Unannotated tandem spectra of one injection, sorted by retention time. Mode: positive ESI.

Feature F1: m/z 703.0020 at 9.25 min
669.4662|999
669.9667|705
700.5192|283
670.4675|242
701.0283|215
703.0032|215
670.9688|192
699.4483|81
700.4478|78
203.0978|74
671.4721|74
115.1088|65
699.9407|63
701.4504|63
173.1528|61
693.0142|61
700.0203|59
692.5083|57

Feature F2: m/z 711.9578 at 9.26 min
669.4657|999
669.9686|509
711.9552|383
670.4674|313
670.9700|290
677.9586|101
686.9362|89
249.0677|88
710.0311|70
687.9302|67
688.4411|67
685.9559|57
671.4718|52
655.9993|48
670.2431|48
678.3278|48
677.4612|46
454.2520|41

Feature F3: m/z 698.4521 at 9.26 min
669.4662|999
669.9686|679
698.4449|467
670.9655|297
670.4716|274
173.1502|243
656.4868|150
692.5057|116
666.4583|104
117.1040|100
203.0722|100
232.1166|96
658.1967|96
639.4468|93
655.9940|93
675.4456|93
231.1980|89
237.2211|89

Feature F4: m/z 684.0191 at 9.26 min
681.0047|999
681.5044|779
682.0054|361
682.5074|132
656.4963|70

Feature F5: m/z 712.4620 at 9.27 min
669.4648|999
669.9671|563
712.4539|369
670.4653|340
670.9640|170
686.4355|98
677.4481|89
656.5108|74
687.9346|65
677.9574|64
710.0208|64
685.4404|51
671.4874|48
270.7151|46
679.4467|46
685.9231|43
249.0606|41
652.4446|41

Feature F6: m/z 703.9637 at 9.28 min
669.4672|999
669.9678|518
670.4686|241
684.4542|156
703.9570|142
683.9543|120
684.9622|108
670.9697|92
701.5165|66
656.0012|64
658.4697|58
154.0525|56
664.0090|56
247.0461|54
656.4919|54
684.5246|52
158.0011|48
669.3840|48

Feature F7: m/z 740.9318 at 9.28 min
669.4694|999
669.9666|876
739.4274|347
740.9276|233
670.4712|187
739.0480|138
666.9877|112
738.5420|112
738.4575|109
737.0334|106
670.9715|103
664.5022|98
215.1644|89
671.4778|89
101.0616|75
711.9603|72
115.0784|69
737.9450|69

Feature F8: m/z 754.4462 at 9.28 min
669.4662|999
669.9693|820
670.4694|505
670.9689|119
680.4577|93
702.9729|60
711.9546|56
677.4525|53
671.4734|51
750.4583|44
754.4518|44
689.4438|42
703.4485|42

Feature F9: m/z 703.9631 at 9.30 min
669.4675|999
669.9692|666
670.4672|519
670.9743|279
683.9601|197
703.9700|134
655.9981|123
684.4573|115
656.5057|106
657.0040|93
701.9444|93
699.9364|87
701.0205|85
157.1202|79
301.7434|74
682.4537|74
231.1273|71
249.1005|65

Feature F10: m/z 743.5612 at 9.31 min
743.5582|999
669.4638|995
669.9685|833
670.4686|470
740.9310|308
157.1214|237
667.9928|187
739.9249|171
666.9913|162
665.5100|154
704.4426|142
741.0157|142
739.4227|137
666.0089|133
667.4921|133
742.0203|133
117.0910|129
735.5423|125

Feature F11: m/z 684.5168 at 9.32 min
681.5048|999
681.0047|883
682.0060|584
682.5070|199
655.9946|90
683.0164|69
656.4978|54
657.0097|53
680.5303|50
115.1101|43

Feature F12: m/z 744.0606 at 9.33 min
744.0591|999
669.4662|485
669.9637|461
664.5087|245
666.9896|229
667.4894|225
670.4603|180
741.9197|171
741.4321|105
735.0476|103
670.9688|99
665.0077|94
665.5134|88
740.9250|86
157.1240|81
741.5341|79
735.5387|75
667.9832|73

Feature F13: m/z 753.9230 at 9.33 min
669.4664|999
669.9666|814
670.4676|335
670.9705|106
671.4736|81
677.9476|55
675.4778|52

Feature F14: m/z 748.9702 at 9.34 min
669.4651|999
669.9694|683
670.4700|355
746.0419|223
666.9896|213
667.4940|193
747.0336|186
746.5345|131
264.1782|92
668.4958|81
206.1347|75
446.3123|74
215.1624|71
667.9961|69
157.1194|63
670.9695|60
235.1614|57
429.2829|56

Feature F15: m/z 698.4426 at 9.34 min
669.4689|999
669.9707|481
698.4529|335
696.0063|270
670.4648|257
696.5106|232
671.4585|100
696.1475|100
117.0921|95
694.5247|92
290.1661|89
670.9628|76
656.4807|70
157.1650|67
453.8496|67
695.8432|67
214.1498|65
649.7771|65

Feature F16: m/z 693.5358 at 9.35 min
693.5310|999
655.9995|156
669.4595|112
231.1938|83
115.1094|67
656.4975|67
690.0036|63
117.0884|61
685.5156|61
685.0213|59
327.7581|58
174.1515|55
656.9934|53
690.4975|50
658.9740|49
173.1548|45
658.4690|45
234.1778|41

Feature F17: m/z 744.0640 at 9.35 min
744.0615|999
669.9647|771
669.4656|712
666.9904|475
670.4755|283
740.9296|267
667.4909|252
664.5090|250
157.1214|195
741.9297|164
117.0899|162
741.4289|147
741.5223|136
667.9962|116
735.0492|116
665.0154|114
215.1653|107
118.0957|96

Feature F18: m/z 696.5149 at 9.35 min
693.5334|999
694.0311|693
669.4650|631
696.5096|445
694.5286|335
669.9705|261
670.4667|131
173.1527|126
117.0901|97
685.0220|94
115.1103|89
693.0274|87
670.9619|84
231.1915|77
685.5129|77
658.4738|71
289.2316|66
231.1271|62

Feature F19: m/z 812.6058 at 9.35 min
810.1155|999
809.6141|911
810.6172|600
173.1512|193
117.0896|114
669.4644|112
115.1116|110
669.9675|82
801.5981|64
233.1767|51
231.1932|50
175.1313|47
116.1121|42
677.4410|42
810.4495|42
801.1118|40

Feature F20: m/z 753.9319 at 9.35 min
669.4648|999
669.9680|757
670.4700|301
670.9726|131
669.4041|41

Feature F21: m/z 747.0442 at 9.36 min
669.4655|999
669.9678|537
744.0606|490
666.9858|307
670.4669|274
743.5580|241
747.0396|232
744.5580|190
157.1205|146
745.0632|141
667.4883|135
667.9956|93
215.1594|73
711.9540|69
664.5132|64
670.9662|63
677.9536|59
115.0760|47

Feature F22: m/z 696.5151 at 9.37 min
694.0312|999
693.5300|814
696.5106|505
694.5342|434
173.1526|118
669.4659|98
685.0159|98
115.1100|76
685.5203|76
117.0891|67
669.9694|60
233.1771|54
231.1947|44

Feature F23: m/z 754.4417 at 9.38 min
669.9643|999
669.4647|989
670.4669|293
670.9748|160
754.4355|90
671.4734|66
677.9570|64
669.8077|57
751.5462|50
671.9667|49

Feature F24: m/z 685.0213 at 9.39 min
681.5056|999
685.0167|775
682.0056|736
681.0023|292
173.1530|260
117.0911|232
682.5082|216
231.1947|208
289.2365|178
298.7375|178
272.1955|151
270.2219|145
115.1112|135
327.7599|129
269.7193|122
656.0020|118
291.2151|115
214.1518|102

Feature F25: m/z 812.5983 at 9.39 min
810.1171|999
809.6143|928
812.5948|842
810.6192|657
173.1531|182
117.0892|107
233.1735|86
115.1108|80
231.1920|60
175.1323|57
801.0983|52
174.1583|47
669.4664|45
214.1570|43

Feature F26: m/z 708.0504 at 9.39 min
708.0474|999
669.9686|228
669.4647|210
706.4694|191
670.4694|173
365.1348|165
704.4931|123
705.4991|120
704.9901|112
173.1515|85
684.9545|76
115.1104|70
704.0010|66
705.9881|57
687.9254|52
686.4341|44
283.2599|42
670.9647|42

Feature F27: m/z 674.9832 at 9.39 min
173.1517|999
231.1942|598
670.9691|436
233.1725|411
115.1108|379
289.2338|301
671.4714|248
174.1537|246
251.1622|243
347.2781|238
175.1312|233
117.0900|204
309.2077|193
280.1859|168
666.4583|142
407.2923|139
670.0115|126
338.2266|123

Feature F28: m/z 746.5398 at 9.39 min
744.0583|999
746.5354|739
743.5602|702
669.4650|659
744.5573|427
669.9667|411
666.9856|182
157.1208|118
670.4777|100
99.0787|90
667.4836|85
667.9863|84
664.5136|79
313.1914|71
173.1524|66
665.0061|66
735.0403|63
281.2469|58

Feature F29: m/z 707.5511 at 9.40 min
707.5479|999
703.9956|269
704.4976|258
704.9993|238
705.4966|97
669.9704|97
283.2619|82
365.1348|69
670.4700|55
699.0294|48
669.4685|47
307.2646|46
115.1110|39
115.0775|38
117.0892|36
670.9863|36
173.1529|35
696.4874|34

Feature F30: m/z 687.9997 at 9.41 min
685.0163|999
685.5190|931
173.1530|550
686.0204|511
115.1111|390
231.1936|365
269.7175|363
233.1738|260
298.7381|230
687.9964|230
117.0904|195
175.1300|168
327.7604|141
270.2200|128
356.7802|121
272.1934|117
289.2347|112
299.2396|108

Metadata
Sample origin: Homo sapiens
MS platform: maXis
Preparation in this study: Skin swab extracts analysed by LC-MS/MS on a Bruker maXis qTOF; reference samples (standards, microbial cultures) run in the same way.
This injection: material: skin swab
Data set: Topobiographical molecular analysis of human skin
